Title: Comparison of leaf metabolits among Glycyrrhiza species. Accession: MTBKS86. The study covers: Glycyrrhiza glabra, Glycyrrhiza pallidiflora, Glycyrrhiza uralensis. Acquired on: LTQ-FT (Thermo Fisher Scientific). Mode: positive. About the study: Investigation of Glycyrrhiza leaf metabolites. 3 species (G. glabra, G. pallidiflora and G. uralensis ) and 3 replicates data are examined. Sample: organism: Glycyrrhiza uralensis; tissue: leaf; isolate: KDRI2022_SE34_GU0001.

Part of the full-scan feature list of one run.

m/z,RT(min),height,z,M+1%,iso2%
883.471,41.30,2.7e4,-,-,-
936.550,41.30,1.6e4,-,-,-
421.199,41.30,1.5e4,-,-,-
790.460,41.32,3.5e4,1,37,-
936.459,41.32,2.1e4,-,-,-
941.414,41.32,2.1e4,1,44,-
819.411,41.32,1.9e4,-,-,-
1010.024,41.32,1.6e4,-,-,-
1069.530,41.39,3.8e4,-,-,-
458.254,41.42,7.9e4,-,-,-
1069.484,41.42,6.7e4,1,55,-
593.265,41.42,1.8e4,-,-,-
733.238,41.44,2.0e4,-,-,-
539.627,41.44,1.6e4,-,-,-
359.745,41.44,1.6e4,-,-,-
1091.461,41.44,1.5e4,1,49,-
308.002,41.47,3.7e4,-,-,-
910.299,41.49,2.0e4,2,123,-
417.134,41.49,1.8e4,-,-,-
301.071,41.51,8.8e4,-,-,-
358.141,41.51,7.8e4,-,-,-
732.235,41.51,5.2e4,2,79,-
554.171,41.51,3.1e4,2,65,-
377.042,41.51,2.8e4,-,-,-
399.144,41.51,2.4e4,-,-,-
546.328,41.51,1.8e4,-,-,-
386.131,41.53,2.7e4,-,-,-
551.284,41.53,2.2e4,-,-,-
1102.703,41.53,2.0e4,-,-,-
271.188,41.53,1.6e4,-,-,-
1083.541,41.55,9.6e4,1,56,29
1105.524,41.55,2.5e4,1,57,-
381.206,41.57,4.4e4,-,-,-
385.118,41.60,5.0e4,1,17,-
385.134,41.60,3.7e4,-,-,-
329.138,41.60,3.4e4,1,24,-
377.042,41.60,2.8e4,-,-,-
774.424,41.60,2.7e4,1,58,-
236.184,41.60,2.3e4,-,-,-
721.417,41.60,2.2e4,1,56,-
397.201,41.62,4.4e4,-,-,-
415.212,41.62,3.8e4,1,31,-
1036.609,41.62,2.6e4,1,64,-
952.453,41.62,2.1e4,1,37,-
681.347,41.62,2.0e4,-,-,-
676.392,41.64,2.0e4,-,-,-
1023.487,41.64,1.5e4,-,-,-
641.354,41.64,1.5e4,-,-,-
400.220,41.67,4.5e4,1,34,-
329.139,41.67,3.7e4,1,22,-
377.042,41.67,3.1e4,-,-,-
371.103,41.67,2.2e4,-,-,-
637.321,41.67,1.6e4,-,-,-
236.184,41.69,2.5e4,-,-,-
397.201,41.74,5.6e4,1,27,15
259.096,41.74,5.4e4,-,-,-
1041.565,41.74,3.0e4,1,62,-
674.376,41.74,1.9e4,-,-,-
399.206,41.76,9.6e4,1,20,-
593.253,41.76,5.2e4,-,-,-
819.410,41.76,5.0e4,1,40,-
593.289,41.76,4.7e4,1,41,-
811.447,41.76,4.6e4,1,48,-
467.280,41.76,4.6e4,-,-,-
814.409,41.76,3.0e4,1,68,-
814.437,41.76,2.7e4,1,68,-
421.199,41.76,2.6e4,-,-,-
679.331,41.76,2.0e4,-,-,-
713.261,41.76,1.9e4,-,-,-
1007.493,41.76,1.9e4,-,-,-
806.492,41.76,1.7e4,-,-,-
400.225,41.76,1.6e4,-,-,-
765.438,41.78,6.1e4,1,45,-
315.152,41.78,3.5e4,-,-,-
259.092,41.78,2.3e4,-,-,-
1009.521,41.78,2.3e4,-,-,-
247.097,41.78,2.3e4,-,-,-
779.379,41.80,4.8e4,1,38,-
327.159,41.80,4.5e4,-,-,-
779.405,41.80,3.3e4,-,-,-
405.204,41.80,2.4e4,-,-,-
991.499,41.80,2.2e4,-,-,-
711.354,41.80,1.6e4,-,-,-
355.118,41.83,5.3e4,-,-,-
739.428,41.83,3.5e4,-,-,-
623.343,41.83,1.8e4,-,-,-
308.002,41.85,6.0e4,-,-,-
309.998,41.85,4.3e4,-,-,-
379.039,41.85,3.0e4,-,-,-
653.354,41.85,2.2e4,-,-,-
331.082,41.85,1.8e4,-,-,-
380.033,41.87,7.1e4,1,15,-
688.392,41.87,4.7e4,1,39,-
693.347,41.87,4.1e4,1,50,-
463.212,41.87,3.4e4,-,-,-
432.239,41.87,2.5e4,-,-,-
415.212,41.87,2.4e4,-,-,-
772.408,41.87,2.4e4,-,-,-
374.197,41.90,4.8e4,-,-,-
480.239,41.90,2.1e4,-,-,-
594.256,41.90,2.1e4,-,-,-
1084.572,41.90,1.8e4,-,-,-
939.459,41.90,1.7e4,-,-,-
357.170,41.90,1.7e4,-,-,-
1067.546,41.92,3.6e4,1,58,-
357.125,41.94,1.7e4,-,-,-
795.373,41.97,8.9e4,1,40,6
795.400,41.97,6.2e4,1,27,-
790.443,41.97,5.2e4,1,50,-
379.181,41.97,4.9e4,1,19,-
790.482,41.97,3.7e4,1,39,-
379.196,41.97,3.7e4,-,-,-
795.438,41.97,2.6e4,1,42,-
551.410,41.97,1.7e4,-,-,-
790.418,42.00,8.5e4,1,40,7
583.313,42.00,4.5e4,1,34,-
737.413,42.00,4.3e4,1,39,-
879.511,42.00,4.1e4,1,47,-
755.424,42.00,3.8e4,1,43,-
874.556,42.00,3.4e4,1,49,-
593.264,42.00,1.8e4,-,-,-
920.524,42.00,1.7e4,-,-,-
719.402,42.00,1.5e4,-,-,-
1061.532,42.03,1.7e4,-,-,-
385.128,42.07,7.0e4,1,24,-
235.177,42.07,3.9e4,1,18,-
235.183,42.07,1.8e4,-,-,-
1119.730,42.07,1.7e4,-,-,-
1375.729,42.10,8.0e4,1,67,28
677.344,42.10,7.4e4,1,37,-
1370.774,42.10,6.8e4,1,91,31
380.033,42.10,6.5e4,-,-,-
1075.589,42.10,6.3e4,1,68,21
515.322,42.10,6.0e4,1,30,-
497.312,42.10,5.5e4,-,-,-
376.028,42.10,2.8e4,-,-,-
378.025,42.10,2.8e4,1,20,22
659.335,42.10,2.2e4,-,-,-
696.349,42.10,2.2e4,-,-,-
1123.725,42.10,2.1e4,1,50,-
347.192,42.10,2.1e4,-,-,-
866.565,42.10,2.0e4,-,-,-
1353.748,42.10,2.0e4,-,-,-
564.297,42.10,1.9e4,-,-,-
1285.653,42.10,1.8e4,1,81,-
700.348,42.10,1.7e4,-,-,-
358.165,42.10,1.6e4,-,-,-
343.154,42.14,2.6e4,-,-,-
381.206,42.14,2.5e4,-,-,-
415.212,42.14,1.8e4,-,-,-
400.221,42.18,8.2e4,-,-,-
308.001,42.18,6.9e4,1,12,73
380.035,42.18,6.8e4,-,-,-
416.246,42.18,6.3e4,1,33,-
822.488,42.18,4.9e4,1,42,-
699.336,42.18,2.4e4,-,-,-
1125.688,42.22,4.5e4,-,-,-
827.443,42.22,4.4e4,1,52,18
325.144,42.22,3.1e4,-,-,-
1007.494,42.22,2.2e4,1,61,-
814.456,42.22,2.1e4,1,83,-
639.339,42.22,1.7e4,-,-,-
376.028,42.24,2.4e4,-,-,-
416.244,42.27,6.9e4,1,30,-
399.206,42.27,6.4e4,-,-,-
311.995,42.27,2.1e4,-,-,-
1010.027,42.27,1.5e4,-,-,-
463.212,42.29,4.6e4,-,-,-
480.239,42.29,4.5e4,1,32,-
932.525,42.29,1.7e4,-,-,-
838.482,42.29,1.5e4,-,-,-
895.506,42.35,7.6e4,1,53,16
806.440,42.35,6.1e4,1,45,-
811.394,42.35,5.3e4,1,36,-
617.318,42.35,3.9e4,-,-,-
235.177,42.35,3.9e4,-,-,-
376.028,42.35,2.7e4,1,21,-
599.307,42.35,2.3e4,-,-,-
771.419,42.35,2.2e4,-,-,-
806.411,42.38,8.1e4,1,43,6
811.366,42.38,5.4e4,1,43,14
379.190,42.38,3.9e4,-,-,-
948.519,42.38,3.0e4,1,46,-
540.613,42.38,1.9e4,-,-,-
890.495,42.38,1.7e4,1,56,-
409.162,42.41,3.6e4,-,-,-
404.207,42.41,3.1e4,-,-,-
491.301,42.41,2.3e4,-,-,-
531.294,42.41,2.0e4,-,-,-
953.474,42.41,1.9e4,-,-,-
387.180,42.41,1.9e4,-,-,-
895.451,42.41,1.5e4,-,-,-
599.410,42.47,8.0e4,1,47,-
379.181,42.47,4.6e4,1,15,-
937.512,42.47,2.8e4,1,48,-
323.128,42.47,1.7e4,-,-,-
843.437,42.47,1.6e4,-,-,-
380.033,42.51,5.5e4,-,-,-
959.464,42.51,5.1e4,1,51,-
937.422,42.51,4.8e4,1,59,-
